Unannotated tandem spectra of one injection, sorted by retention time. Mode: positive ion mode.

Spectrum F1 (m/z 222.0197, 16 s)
222.0193 / 100; 162.9457 / 8; 139.0161 / 5; 205.0156 / 5

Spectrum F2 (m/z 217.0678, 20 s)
217.0690 / 100; 172.0947 / 6; 154.1236 / 6; 118.0871 / 5; 84.0817 / 5; 170.0862 / 4; 171.1125 / 4; 200.1201 / 4; 128.0710 / 4; 201.1281 / 4; 198.1109 / 4; 202.7632 / 4; 148.0639 / 3; 121.0634 / 3; 158.0515 / 3; 102.0541 / 3; 126.0927 / 3; 192.7936 / 3

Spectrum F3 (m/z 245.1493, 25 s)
245.1487 / 100; 112.0505 / 8; 86.0965 / 7; 221.0027 / 6; 226.0714 / 5; 156.9805 / 5; 140.0724 / 5; 204.1198 / 5; 166.1278 / 4; 100.0767 / 4; 165.0898 / 4; 127.0473 / 4; 200.1261 / 4; 121.0604 / 4; 174.9895 / 3; 127.0849 / 3; 203.0885 / 3; 210.9781 / 3

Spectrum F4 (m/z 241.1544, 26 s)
241.1548 / 100; 114.0684 / 12; 112.0506 / 7; 196.0930 / 6; 154.0474 / 5; 185.0940 / 5; 115.0603 / 5; 224.0814 / 5; 168.1030 / 5; 166.0842 / 4; 144.1485 / 4; 181.0504 / 4; 115.0318 / 4; 178.0873 / 4; 141.0132 / 4; 197.0919 / 4; 126.0536 / 4; 128.0728 / 4

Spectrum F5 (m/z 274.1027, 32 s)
274.1065 / 100; 126.0541 / 18; 250.0923 / 12; 159.0752 / 11; 166.0623 / 9; 259.1154 / 9; 272.1482 / 9; 256.0932 / 9; 261.0151 / 9; 226.9617 / 8; 272.1249 / 8; 138.0563 / 8; 151.0218 / 8; 258.1225 / 8; 182.0844 / 7; 158.1234 / 7; 231.1222 / 7; 86.0960 / 7

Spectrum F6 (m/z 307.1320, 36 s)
132.0851 / 100; 307.1348 / 75; 284.0164 / 27; 210.0448 / 20; 135.0565 / 16; 285.0505 / 16; 243.0091 / 13; 262.0693 / 12; 290.1433 / 12; 114.0497 / 11; 117.0513 / 11; 263.0283 / 11; 305.1637 / 11; 148.0596 / 11; 175.0586 / 11; 84.0860 / 10; 217.1354 / 10; 259.0613 / 10

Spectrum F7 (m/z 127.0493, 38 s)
127.0521 / 100; 84.9602 / 28; 109.0284 / 15; 97.0299 / 7; 110.0242 / 7; 102.9687 / 6

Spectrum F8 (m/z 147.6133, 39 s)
107.0486 / 100; 139.0992 / 28; 121.0648 / 16; 112.1078 / 15; 118.9430 / 12; 130.1418 / 11; 129.1394 / 11; 84.0785 / 9; 126.0219 / 9; 100.0761 / 8; 136.9525 / 8; 108.0552 / 8; 135.0422 / 8; 107.0234 / 5

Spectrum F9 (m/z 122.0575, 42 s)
122.0573 / 100; 115.8860 / 5; 105.9456 / 5; 84.9580 / 2

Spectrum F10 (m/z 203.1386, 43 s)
203.1392 / 100; 191.0693 / 60; 169.0385 / 46; 158.0071 / 42; 99.0445 / 38; 192.0438 / 38; 176.0181 / 34; 84.0801 / 33; 139.0848 / 32; 176.0938 / 32; 126.0521 / 31; 158.1169 / 31; 174.1039 / 31; 144.0602 / 29; 148.0501 / 29; 184.0745 / 29; 159.1208 / 28; 160.1004 / 28

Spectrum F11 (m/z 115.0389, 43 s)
115.0387 / 100; 87.0464 / 22

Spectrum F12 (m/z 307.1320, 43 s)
307.1286 / 100; 132.0838 / 70; 84.0833 / 24; 293.0885 / 16; 289.0941 / 15; 82.0665 / 14; 288.0784 / 13; 219.9917 / 13; 244.0775 / 13; 213.0529 / 12; 204.9798 / 12; 247.1178 / 11; 211.9846 / 10; 254.1639 / 10; 144.1019 / 10; 152.0709 / 10; 214.1000 / 10; 231.0735 / 10

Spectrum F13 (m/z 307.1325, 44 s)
307.1314 / 100; 132.0856 / 51; 271.0716 / 18; 157.0038 / 13; 190.1155 / 10; 107.0658 / 10; 144.0629 / 10; 305.1407 / 10; 207.0912 / 10; 158.0856 / 9; 293.9904 / 9; 172.0537 / 9; 202.1049 / 9; 270.1422 / 9; 291.0914 / 9; 301.8074 / 8; 84.0779 / 7; 86.0964 / 7

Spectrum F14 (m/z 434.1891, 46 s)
434.1900 / 100; 169.0932 / 8; 323.1570 / 6; 265.9289 / 6; 392.1819 / 6; 372.0637 / 6; 204.0884 / 5; 176.9938 / 5; 367.7587 / 5; 235.0695 / 5; 258.2098 / 5; 336.1503 / 5; 172.0869 / 5; 219.1308 / 5; 290.0877 / 4; 281.1366 / 4; 195.0703 / 4; 204.0070 / 4

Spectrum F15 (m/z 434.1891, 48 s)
434.1890 / 100; 137.0501 / 10; 306.1404 / 8; 130.0482 / 6; 237.1267 / 6; 374.1660 / 6; 184.1170 / 6; 432.2129 / 6; 392.1814 / 6; 191.0844 / 6; 342.0760 / 6; 374.7328 / 5; 432.0821 / 5; 390.1927 / 5; 134.0560 / 4; 184.0244 / 4; 86.0964 / 4; 114.0909 / 4

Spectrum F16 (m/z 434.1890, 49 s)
434.1903 / 100; 323.1550 / 8; 267.1838 / 7; 169.1026 / 6; 405.9942 / 6; 231.0594 / 6; 350.6745 / 5; 432.1237 / 5; 201.0739 / 5; 229.1175 / 4; 127.0874 / 4; 159.0625 / 4; 178.0542 / 4; 208.9686 / 4; 344.1010 / 4; 112.0404 / 4; 230.1635 / 4; 240.1655 / 4

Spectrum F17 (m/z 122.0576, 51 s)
122.0580 / 100; 80.0492 / 5; 110.9588 / 5; 84.9617 / 4

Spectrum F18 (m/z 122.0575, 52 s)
122.0574 / 100; 104.0600 / 10; 96.0439 / 8; 80.0967 / 7

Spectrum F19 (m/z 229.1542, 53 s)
229.1554 / 100; 159.9718 / 15; 114.0654 / 11; 165.1092 / 11; 216.0762 / 10; 183.0743 / 10; 160.0054 / 9; 140.9884 / 7; 142.0839 / 7; 183.1119 / 7; 189.1289 / 7; 193.0989 / 7; 177.9788 / 7; 135.0954 / 6; 111.0640 / 6; 147.0951 / 6; 182.0284 / 5; 184.9840 / 4

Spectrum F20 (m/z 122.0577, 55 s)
122.0586 / 100; 99.5313 / 7

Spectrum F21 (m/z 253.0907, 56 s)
137.0442 / 100; 207.0641 / 11; 144.0663 / 9; 164.0686 / 8; 242.0287 / 8; 238.1109 / 8; 208.1002 / 7; 143.9735 / 7; 144.0454 / 7; 243.1385 / 6; 149.0603 / 6; 177.0625 / 6; 195.1160 / 6; 217.0175 / 6; 253.0914 / 6; 137.0964 / 5; 153.1418 / 5; 218.0620 / 5

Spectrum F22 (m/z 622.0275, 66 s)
622.0302 / 100; 620.1702 / 11; 506.0897 / 8; 197.0814 / 8; 558.0121 / 8; 251.0749 / 7; 410.4248 / 7; 457.9898 / 7; 475.9789 / 7; 540.0027 / 7; 413.9776 / 6; 245.0413 / 6; 287.0823 / 6; 290.9458 / 6; 393.9723 / 6; 258.0385 / 5; 424.0932 / 5; 411.0013 / 5

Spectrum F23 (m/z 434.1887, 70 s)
434.1894 / 100; 169.0957 / 13; 323.1534 / 5; 392.1818 / 4; 417.1775 / 4; 131.9969 / 3; 306.1306 / 3; 272.1434 / 3; 311.1685 / 3; 201.0727 / 3; 360.1238 / 3; 321.1051 / 2; 416.1755 / 2; 432.1992 / 2; 419.1639 / 2; 257.2023 / 2; 287.1575 / 2; 245.1266 / 2

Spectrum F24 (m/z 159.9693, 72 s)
159.9683 / 100; 100.0774 / 35; 131.9760 / 23; 137.1059 / 17; 97.9701 / 15; 113.9566 / 13; 152.1019 / 10; 140.9644 / 10; 148.0482 / 10; 114.9707 / 9; 151.0453 / 9; 142.0900 / 9; 95.9746 / 7; 124.9522 / 6; 100.9437 / 6; 141.0527 / 6; 143.1004 / 5; 146.9581 / 4

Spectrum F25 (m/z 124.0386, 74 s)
124.0405 / 100; 84.9588 / 10

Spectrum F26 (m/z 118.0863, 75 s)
118.0854 / 100; 116.0693 / 5

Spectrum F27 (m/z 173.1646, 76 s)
173.1653 / 100; 143.9955 / 19; 122.0195 / 18; 150.0139 / 15; 162.0040 / 15; 84.9581 / 12; 165.0104 / 12; 169.0065 / 12; 127.0392 / 10; 97.0664 / 10; 155.0708 / 9; 168.0224 / 8; 138.9937 / 8; 156.1421 / 8; 166.9823 / 7; 115.0287 / 7; 149.9413 / 6

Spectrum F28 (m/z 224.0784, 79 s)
224.0758 / 100; 178.0709 / 84; 179.0691 / 11; 135.0305 / 8; 161.0435 / 7; 86.0958 / 6; 149.0449 / 5; 172.0342 / 4; 177.0556 / 4; 127.0380 / 4; 141.9624 / 3; 196.0604 / 3; 216.1718 / 3; 154.0301 / 3; 120.0791 / 3; 149.0204 / 3; 159.0696 / 3; 219.0186 / 3

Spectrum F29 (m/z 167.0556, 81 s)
167.0561 / 100; 84.9596 / 18; 150.0534 / 17; 143.9946 / 17; 120.0809 / 15; 157.0209 / 13; 103.0705 / 11; 165.1011 / 10; 151.0952 / 8; 146.0290 / 7; 86.9635 / 7; 108.0510 / 7; 157.0501 / 7; 97.0652 / 7; 125.9831 / 7; 151.0799 / 7; 122.0573 / 6; 139.0817 / 6

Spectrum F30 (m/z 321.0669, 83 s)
321.0655 / 100; 312.0609 / 33; 227.0497 / 28; 170.0329 / 25; 161.0290 / 23; 219.0201 / 12; 255.0383 / 12; 282.0897 / 12; 197.0401 / 11; 162.0580 / 11; 147.0626 / 11; 177.0088 / 11; 254.1091 / 10; 319.1395 / 10; 180.0996 / 10; 210.0386 / 10; 319.1682 / 9; 165.1072 / 9

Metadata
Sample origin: Mus musculus
Mass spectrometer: maXis
Preparation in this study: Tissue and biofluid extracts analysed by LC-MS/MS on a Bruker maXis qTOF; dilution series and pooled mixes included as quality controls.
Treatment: poly I:C, Streptococcus
Material: cecum
Project: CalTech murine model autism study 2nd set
